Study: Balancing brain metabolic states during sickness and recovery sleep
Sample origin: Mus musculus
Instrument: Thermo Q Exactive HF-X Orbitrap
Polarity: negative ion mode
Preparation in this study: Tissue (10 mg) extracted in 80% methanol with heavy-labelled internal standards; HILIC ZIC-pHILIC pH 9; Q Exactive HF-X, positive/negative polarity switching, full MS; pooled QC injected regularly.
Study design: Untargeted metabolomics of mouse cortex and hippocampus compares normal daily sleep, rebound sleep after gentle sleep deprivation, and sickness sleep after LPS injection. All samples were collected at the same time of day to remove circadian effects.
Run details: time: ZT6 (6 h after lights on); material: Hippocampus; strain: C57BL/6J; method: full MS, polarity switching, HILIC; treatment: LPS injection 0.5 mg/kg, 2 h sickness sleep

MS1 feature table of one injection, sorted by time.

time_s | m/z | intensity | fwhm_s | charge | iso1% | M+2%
685 | 111.0086 | 3.9e6 | 7 | - | - | -
685 | 138.0195 | 3.7e6 | 9 | 1 | 8 | -
685 | 214.9366 | 3.4e6 | 10 | - | - | -
685 | 173.0092 | 3.4e5 | 11 | - | - | -
686 | 366.9835 | 1.7e6 | 10 | 1 | 12 | -
686 | 156.9426 | 1.1e6 | 21 | - | - | -
686 | 801.8193 | 3.1e5 | 8 | - | - | -
687 | 93.0345 | 4.4e6 | 16 | - | - | -
687 | 174.9523 | 4.2e6 | 39 | - | - | -
687 | 191.0155 | 8.8e5 | 7 | - | - | -
687 | 191.0145 | 7.4e5 | 7 | - | - | -
687 | 129.0192 | 7.3e5 | 13 | - | - | -
687 | 191.0404 | 5.0e5 | 9 | - | - | -
687 | 200.9530 | 3.2e5 | 22 | - | - | -
688 | 121.0294 | 4.0e6 | 16 | - | - | -
688 | 96.9695 | 3.2e6 | 11 | - | - | -
688 | 190.9982 | 6.6e5 | 7 | - | - | -
688 | 143.0713 | 3.4e5 | 27 | - | - | -
688 | 604.0699 | 2.8e5 | 8 | - | - | -
689 | 138.0195 | 3.2e6 | 8 | - | - | -
689 | 87.0087 | 6.3e5 | 12 | - | - | -
689 | 85.0294 | 5.9e5 | 18 | - | - | -
689 | 147.0298 | 4.6e5 | 16 | - | - | -
689 | 86.9764 | 2.9e5 | 20 | - | - | -
690 | 101.0607 | 4.3e6 | 18 | - | - | -
690 | 111.0087 | 3.5e6 | 6 | 1 | 8 | -
691 | 174.9385 | 2.4e6 | 8 | - | - | -
692 | 690.9173 | 3.5e5 | 9 | - | - | -
694 | 174.9754 | 2.5e6 | 10 | - | - | -
694 | 168.9908 | 2.5e6 | 9 | - | - | -
694 | 305.8752 | 6.4e5 | 10 | 2 | 35 | -
694 | 612.7584 | 4.8e5 | 9 | - | - | -
694 | 307.8761 | 3.5e5 | 8 | - | - | -
695 | 174.9527 | 3.7e6 | 9 | - | - | -
695 | 514.9526 | 1.3e6 | 8 | - | - | -
695 | 326.8452 | 4.2e5 | 13 | - | - | -
695 | 217.8933 | 4.1e5 | 9 | - | - | -
696 | 96.9695 | 3.2e6 | 7 | - | - | -
696 | 214.9366 | 3.1e6 | 15 | - | - | -
696 | 205.0352 | 2.9e6 | 8 | 1 | 5 | -
696 | 254.9229 | 5.0e5 | 27 | - | - | -
696 | 116.0797 | 4.2e5 | 59 | - | - | -
697 | 157.1232 | 3.9e6 | 11 | - | - | -
697 | 174.9369 | 2.0e6 | 7 | - | - | -
697 | 174.9695 | 5.8e5 | 18 | - | - | -
698 | 314.8995 | 3.9e6 | 10 | - | - | -
698 | 138.0195 | 3.7e6 | 12 | - | - | -
698 | 490.8633 | 3.4e5 | 8 | - | - | -
699 | 537.8694 | 2.7e5 | 30 | - | - | -
700 | 174.9382 | 2.4e6 | 8 | - | - | -
700 | 156.9297 | 7.4e5 | 9 | - | - | -
700 | 350.8665 | 3.8e5 | 10 | - | - | -
701 | 93.0345 | 3.7e6 | 8 | - | - | -
701 | 368.9991 | 3.6e5 | 9 | - | - | -
703 | 105.0556 | 5.5e5 | 277 | - | - | -
703 | 638.0311 | 3.2e5 | 7 | - | - | -
704 | 101.0607 | 4.3e6 | 10 | - | - | -
704 | 462.0668 | 9.8e5 | 8 | - | - | -
704 | 174.9480 | 6.6e5 | 11 | - | - | -
705 | 174.9753 | 2.2e6 | 11 | - | - | -
705 | 84.0090 | 1.8e6 | 10 | - | - | -
705 | 230.5296 | 1.4e6 | 9 | 2 | 17 | -
705 | 156.9616 | 6.3e5 | 8 | - | - | -
705 | 350.9739 | 3.5e5 | 11 | - | - | -
705 | 156.9514 | 3.0e5 | 8 | - | - | -
705 | 173.0090 | 2.9e5 | 7 | - | - | -
706 | 96.9695 | 3.0e6 | 17 | - | - | -
706 | 156.9499 | 7.0e5 | 21 | - | - | -
707 | 129.0920 | 2.3e6 | 7 | - | - | -
707 | 350.9085 | 6.9e5 | 59 | - | - | -
707 | 350.9102 | 6.1e5 | 18 | - | - | -
707 | 152.0353 | 5.6e5 | 69 | - | - | -
708 | 176.9357 | 2.1e6 | 6 | - | - | -
708 | 174.9370 | 1.9e6 | 7 | - | - | -
708 | 454.8357 | 3.4e5 | 19 | - | - | -
709 | 84.0090 | 1.7e6 | 13 | - | - | -
709 | 332.9100 | 1.3e6 | 109 | - | - | -
709 | 278.8715 | 4.0e5 | 17 | - | - | -
710 | 296.8820 | 7.9e5 | 17 | 1 | 16 | -
711 | 157.1232 | 4.1e6 | 13 | - | - | -
711 | 143.1076 | 3.2e6 | 6 | - | - | -
711 | 432.8660 | 1.4e6 | 19 | - | - | -
711 | 156.9297 | 6.0e5 | 9 | - | - | -
713 | 115.0763 | 4.6e6 | 8 | - | - | -
713 | 138.0195 | 3.7e6 | 3 | - | - | -
713 | 129.0920 | 2.4e6 | 8 | - | - | -
713 | 147.9374 | 4.3e5 | 20 | - | - | -
713 | 113.0243 | 3.1e5 | 26 | - | - | -
714 | 101.0607 | 4.2e6 | 13 | - | - | -
714 | 214.9366 | 2.7e6 | 11 | - | - | -
714 | 73.0294 | 2.1e6 | 39 | - | - | -
714 | 174.9383 | 1.9e6 | 10 | - | - | -
714 | 88.0403 | 6.7e5 | 120 | - | - | -
714 | 135.9449 | 4.1e5 | 46 | - | - | -
714 | 608.8305 | 2.7e5 | 19 | - | - | -
715 | 121.0294 | 4.0e6 | 12 | - | - | -
715 | 176.9606 | 3.8e6 | 15 | - | - | -
715 | 320.9780 | 5.5e5 | 9 | - | - | -
715 | 496.9424 | 3.7e5 | 8 | - | - | -
715 | 202.9430 | 2.9e5 | 27 | - | - | -
